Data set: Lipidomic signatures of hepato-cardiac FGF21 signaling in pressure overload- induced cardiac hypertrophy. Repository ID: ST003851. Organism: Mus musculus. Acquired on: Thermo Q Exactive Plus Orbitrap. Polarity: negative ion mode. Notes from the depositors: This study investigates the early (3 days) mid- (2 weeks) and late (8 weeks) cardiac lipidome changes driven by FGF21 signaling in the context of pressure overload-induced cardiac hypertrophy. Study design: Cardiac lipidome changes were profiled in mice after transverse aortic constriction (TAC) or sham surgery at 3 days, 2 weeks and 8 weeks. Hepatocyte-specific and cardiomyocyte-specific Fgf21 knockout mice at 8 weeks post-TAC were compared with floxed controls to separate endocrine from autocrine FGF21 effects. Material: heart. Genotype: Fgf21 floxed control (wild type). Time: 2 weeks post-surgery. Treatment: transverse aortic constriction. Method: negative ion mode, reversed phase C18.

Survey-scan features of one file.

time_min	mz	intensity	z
6.49	855.574	2.5e5	-
6.49	834.567	1.9e5	1
6.49	851.374	1.8e5	-
6.49	371.015	9.9e4	-
6.49	611.034	8.9e4	-
6.49	211.018	7.1e4	-
6.50	724.494	1.3e5	-
6.50	431.016	1.1e5	-
6.50	230.988	8.2e4	-
6.53	838.435	2.7e5	-
6.53	800.524	1.6e5	-
6.53	202.939	1.4e5	-
6.53	186.997	1.1e5	-
6.53	517.013	6.9e4	-
6.53	493.031	6.8e4	-
6.54	872.444	2.0e5	-
6.54	373.011	1.3e5	-
6.54	864.578	1.2e5	-
6.54	569.024	1.2e5	-
6.54	449.007	9.6e4	-
6.54	279.006	9.0e4	-
6.54	593.043	7.9e4	-
6.55	465.018	1.3e5	-
6.55	1001.494	1.2e5	-
6.55	790.514	1.1e5	-
6.55	319.002	9.5e4	-
6.56	839.438	1.5e5	-
6.56	160.973	1.4e5	-
6.56	276.992	1.2e5	-
6.56	717.507	8.8e4	-
6.56	483.009	8.2e4	-
6.56	379.041	7.0e4	-
6.56	623.034	6.7e4	-
6.57	615.046	1.1e5	-
6.57	762.529	9.1e4	1
6.57	212.997	8.4e4	-
6.57	280.986	6.9e4	-
6.59	998.491	2.8e5	-
6.59	1000.492	2.6e5	-
6.59	800.546	1.2e5	-
6.59	222.999	9.8e4	-
6.59	575.016	7.7e4	-
6.59	433.048	7.3e4	-
6.59	208.984	7.0e4	-
6.59	187.097	7.0e4	-
6.60	798.529	3.1e5	-
6.60	732.498	2.8e5	-
6.60	152.996	1.5e5	-
6.60	188.997	1.4e5	-
6.60	419.033	9.6e4	-
6.60	198.941	9.5e4	-
6.60	919.552	9.4e4	-
6.60	403.022	9.3e4	-
6.60	429.037	9.3e4	-
6.60	561.037	9.2e4	-
6.60	675.047	9.2e4	-
6.60	195.006	8.8e4	-
6.60	399.010	8.7e4	-
6.60	264.991	8.3e4	-
6.60	583.040	8.0e4	-
6.60	297.017	7.6e4	-
6.60	543.028	7.5e4	-
6.60	605.044	7.5e4	-
6.60	677.044	7.3e4	-
6.61	822.567	3.7e5	-
6.61	716.504	1.5e5	-
6.61	351.009	1.3e5	-
6.61	579.028	1.2e5	-
6.61	265.011	1.1e5	-
6.61	337.030	1.1e5	-
6.61	383.016	9.9e4	-
6.61	799.550	8.1e4	-
6.61	171.019	7.5e4	-
6.61	679.022	7.5e4	-
6.61	345.018	7.4e4	-
6.61	495.029	7.3e4	-
6.61	613.031	7.3e4	-
6.61	286.996	7.3e4	-
6.61	206.972	7.2e4	-
6.61	655.041	6.8e4	-
6.61	635.034	6.6e4	-
6.61	182.986	6.4e4	-
6.62	291.007	1.4e5	-
6.62	235.000	1.1e5	-
6.62	369.000	8.8e4	-
6.62	435.028	8.1e4	-
6.62	479.034	8.0e4	-
6.62	539.035	7.5e4	-
6.62	413.006	7.4e4	-
6.62	705.039	6.8e4	-
6.63	874.562	1.6e5	1
6.63	799.534	1.5e5	-
6.63	778.539	1.4e5	-
6.63	387.027	1.3e5	-
6.63	197.002	9.4e4	-
6.63	313.012	7.9e4	-
6.63	565.049	7.2e4	-
6.63	331.022	6.8e4	-
6.63	217.009	6.5e4	-
6.64	162.998	1.0e5	-
6.64	269.005	6.7e4	-
6.64	312.992	6.5e4	-
6.65	223.019	9.4e4	-
6.65	381.020	7.8e4	-
6.65	786.566	7.6e4	-
6.65	295.001	7.3e4	-
6.66	415.022	1.1e5	-
6.66	497.025	9.8e4	-
6.66	455.014	8.6e4	-
6.66	211.001	7.0e4	-
6.66	601.031	6.5e4	-
6.67	283.001	1.2e5	-
6.67	944.564	1.0e5	-
6.67	305.023	9.9e4	-
6.67	501.037	8.1e4	-
6.67	201.940	8.1e4	-
6.67	255.026	7.8e4	-
6.67	230.988	6.9e4	-
6.67	531.028	6.7e4	-
6.67	255.006	6.7e4	-
6.67	839.565	6.5e4	-
6.67	227.013	6.5e4	-
6.68	720.498	1.9e5	1
6.68	173.925	1.5e5	-
6.68	990.554	1.4e5	-
6.68	323.014	1.3e5	-
6.68	300.992	1.1e5	-
6.68	487.021	9.1e4	-
6.68	543.047	8.9e4	-
6.68	358.996	8.8e4	-
6.68	866.548	8.3e4	-
6.68	779.544	8.0e4	-
6.68	395.015	8.0e4	-
6.68	401.043	7.6e4	-
6.68	315.028	7.2e4	-
6.68	453.019	7.0e4	-
6.68	298.996	6.8e4	-
6.68	693.038	6.8e4	-
6.68	204.989	6.7e4	-
6.68	363.010	6.4e4	-
6.69	1024.508	1.8e5	-
6.69	241.010	1.7e5	-
6.69	1026.508	1.6e5	1
6.69	206.988	9.8e4	-
6.69	537.018	8.1e4	-
6.69	164.996	7.6e4	-
6.69	541.031	7.6e4	-
6.69	194.923	7.5e4	-
6.69	523.040	6.9e4	-
6.69	525.056	6.4e4	-
6.70	838.561	1.3e5	-
6.70	437.023	1.1e5	-
6.70	233.004	1.1e5	-
6.70	397.031	7.3e4	-
6.70	443.016	7.2e4	-
6.70	158.892	6.9e4	-
6.70	224.995	6.8e4	-
6.71	760.559	1.6e5	-
6.71	220.887	9.5e4	-
6.71	565.012	6.7e4	-
6.72	1025.508	2.4e5	-
6.72	200.997	1.2e5	-
6.72	340.860	1.2e5	-
6.72	187.977	1.2e5	-
6.72	200.118	1.1e5	-
6.72	447.028	1.0e5	-
6.72	991.557	9.4e4	-
6.72	839.544	8.3e4	-
6.72	331.003	6.8e4	-
6.73	417.017	7.4e4	-
6.73	353.005	6.6e4	-
6.73	238.995	6.5e4	-
6.74	836.582	1.7e5	1
6.74	247.000	1.2e5	-
6.74	226.994	1.1e5	-
6.74	229.009	9.4e4	-
6.74	180.988	8.2e4	-
6.74	421.012	6.8e4	-
6.76	750.509	2.6e5	1
6.76	670.483	1.1e5	1
6.76	405.017	1.1e5	-
6.76	505.012	7.6e4	-
6.76	205.009	7.5e4	-
6.77	341.858	1.7e5	-
6.77	659.514	1.2e5	-
6.77	341.004	1.1e5	-
6.77	202.993	1.1e5	-
6.77	273.017	1.1e5	-
6.77	343.853	7.2e4	-
6.77	230.988	7.1e4	-
6.77	776.592	6.9e4	-
6.77	307.002	6.9e4	-
6.78	339.009	1.1e5	-
6.78	224.998	8.2e4	-
6.78	194.988	7.9e4	-
6.78	271.001	6.8e4	-
6.79	342.856	2.0e5	-
6.79	772.531	1.9e5	1
6.79	451.039	8.9e4	-
6.79	245.004	8.3e4	-
6.79	385.012	7.4e4	-
6.79	187.106	6.8e4	-
6.80	212.910	1.3e5	-
6.80	427.021	7.4e4	-
6.80	409.031	6.9e4	-
6.80	660.518	6.6e4	-
6.81	745.530	2.3e5	1
6.81	700.493	1.4e5	1
6.81	822.531	1.3e5	-
6.81	293.176	9.1e4	-
6.81	792.547	7.3e4	-
6.81	332.999	6.6e4	-
6.83	814.541	1.2e5	-
6.83	198.863	8.6e4	-
6.83	227.013	6.9e4	-
6.83	653.045	6.6e4	-
6.84	231.931	3.3e5	-
6.84	832.424	1.5e5	1
6.84	201.858	1.3e5	-
6.84	870.439	8.2e4	1
6.84	391.003	7.3e4	-
6.84	904.444	7.1e4	-
6.84	619.022	7.0e4	-
6.84	367.021	6.8e4	-
6.86	258.901	1.6e5	-
6.86	856.512	1.0e5	-
6.86	930.460	9.2e4	1
6.86	567.028	6.5e4	-
6.86	705.057	6.5e4	-
6.87	890.466	1.5e5	1
6.87	859.444	1.1e5	-
6.87	513.020	8.8e4	-
6.87	621.038	7.4e4	-
6.87	509.044	7.4e4	-
6.87	377.025	6.6e4	-
6.88	992.461	2.0e5	1
6.88	779.555	1.1e5	-
6.88	445.012	7.2e4	-
6.88	581.025	7.1e4	-
6.88	591.048	7.0e4	-
6.88	645.058	6.6e4	-
6.89	844.551	1.5e5	1
6.89	262.995	9.3e4	-
6.89	553.051	6.6e4	-
6.89	336.993	8.2e4	-
6.91	187.941	1.4e5	-
6.91	515.015	8.7e4	-
6.91	284.997	8.3e4	-
6.91	221.004	8.0e4	-
6.91	473.283	7.6e4	-
6.91	609.038	7.4e4	-
6.91	297.163	7.2e4	-
6.91	623.054	6.6e4	-
6.92	381.019	1.2e5	-
6.92	349.013	1.1e5	-
6.92	481.013	1.0e5	-
6.92	725.045	1.0e5	-
6.92	535.022	9.4e4	-
6.92	605.026	9.2e4	-
6.92	409.014	8.7e4	-
6.92	563.016	8.1e4	-
6.92	425.026	7.1e4	-
6.92	589.032	6.5e4	-
6.93	895.545	2.6e5	-
6.93	325.185	1.9e5	-
6.93	940.538	1.8e5	-
6.93	367.004	1.1e5	-
6.93	439.004	8.9e4	-
6.93	331.023	7.6e4	-
6.93	659.036	7.4e4	-
6.93	673.052	7.2e4	-
6.94	781.522	2.1e5	-
6.94	333.018	1.4e5	-
6.94	655.061	7.7e4	-
6.94	619.042	6.6e4	-
6.96	974.491	1.9e5	-
6.96	413.026	1.0e5	-
6.96	559.041	8.3e4	-
6.96	202.996	8.2e4	-
6.96	173.002	7.8e4	-
6.96	268.986	7.7e4	-
6.96	473.026	7.4e4	-
6.96	252.994	6.7e4	-
6.96	346.998	6.7e4	-
6.97	912.440	2.0e5	-
6.97	910.439	1.8e5	-
6.97	285.001	9.7e4	-
6.97	551.034	9.0e4	-
6.97	569.046	7.8e4	-
6.98	523.023	9.5e4	-
6.98	715.041	8.6e4	-
6.98	230.988	8.4e4	-
6.98	361.013	8.1e4	-
6.98	152.996	7.6e4	-
6.99	903.595	3.4e5	1
6.99	975.490	2.5e5	-
6.99	353.025	1.1e5	-
6.99	495.029	9.9e4	-
6.99	577.032	9.6e4	-
6.99	266.990	9.4e4	-
6.99	553.013	7.7e4	-
7.00	267.010	1.4e5	-
7.00	339.200	9.8e4	-
7.01	860.546	2.8e5	-
7.01	861.443	2.4e5	-
7.01	790.702	2.1e5	-
7.01	763.199	1.6e5	-
7.01	816.533	1.4e5	-
7.02	767.543	3.1e5	-
7.02	791.708	1.9e5	-
7.03	325.185	1.9e5	-
7.03	299.016	1.1e5	-
7.04	860.440	3.9e5	-
7.04	761.815	1.5e5	-
7.05	317.007	1.2e5	-
7.05	235.003	1.0e5	-
7.05	563.017	7.9e4	-
7.08	806.535	3.9e5	-
7.09	849.548	2.1e5	-
7.11	856.589	1.5e5	-
7.11	311.169	1.5e5	-
7.11	267.010	1.2e5	-
7.11	205.009	7.9e4	-
7.12	792.554	2.7e5	-
7.12	367.004	7.7e4	-
7.13	187.941	1.3e5	-
7.14	807.538	1.6e5	-
7.14	786.567	1.5e5	-
7.14	513.019	9.4e4	-
7.15	793.557	1.8e5	-
7.15	823.541	1.5e5	-
7.15	1001.508	1.1e5	-
7.15	339.201	8.1e4	-
7.17	355.021	1.5e5	-
7.17	423.009	7.5e4	-
7.18	200.858	2.2e5	-
7.18	218.988	1.0e5	-
7.18	621.038	7.4e4	-
7.18	171.006	6.7e4	-
7.20	744.565	3.2e5	-
7.20	937.454	3.1e5	-
7.20	774.539	1.5e5	-
7.20	437.024	1.2e5	-
7.20	675.047	6.9e4	-
7.20	417.018	6.7e4	-
7.21	936.456	1.5e5	-
7.22	886.456	2.9e5	-
7.23	160.973	1.2e5	-
7.23	431.016	9.1e4	-
7.24	819.538	2.4e5	-
7.24	745.568	1.7e5	-
7.24	899.566	1.7e5	-
7.24	245.004	8.4e4	-
7.25	938.456	2.4e5	-
7.25	838.578	1.9e5	-
7.25	744.530	1.1e5	-
7.25	185.006	1.0e5	-
7.25	561.037	9.9e4	-
7.26	887.459	2.0e5	-
7.26	952.492	1.5e5	-
7.28	856.512	3.0e5	-
7.29	775.547	2.2e5	-
7.29	511.040	1.1e5	-
7.30	774.536	1.9e5	-
7.30	367.004	1.4e5	-
7.30	202.997	1.1e5	-
7.31	793.538	1.9e5	-
7.31	870.547	1.5e5	-
7.31	349.014	1.0e5	-
7.32	868.536	3.1e5	1
7.32	267.010	1.5e5	-
7.32	832.551	1.4e5	-
7.32	764.545	9.3e4	-
7.32	289.012	7.9e4	-
7.33	756.519	1.2e5	-
7.33	197.002	1.0e5	-
7.33	152.995	8.5e4	-
7.34	200.997	1.3e5	-
7.34	235.000	1.1e5	-
7.34	431.016	1.0e5	-
7.34	801.816	1.0e5	-
7.34	248.998	7.8e4	-
7.35	916.539	2.2e5	1
7.35	445.032	9.3e4	-
7.35	235.003	8.8e4	-
7.37	951.490	3.0e5	1
7.37	819.553	1.1e5	-
7.37	547.022	8.5e4	-
7.37	249.019	8.0e4	-
7.37	557.062	7.8e4	-
7.37	599.035	7.0e4	-
7.38	226.994	1.2e5	-
7.38	229.009	1.1e5	-
7.38	299.016	1.0e5	-
7.38	220.984	8.0e4	-
7.38	615.046	7.5e4	-
7.38	329.006	6.4e4	-
7.39	950.492	1.8e5	-
7.39	202.993	1.1e5	-
7.39	629.025	8.6e4	-
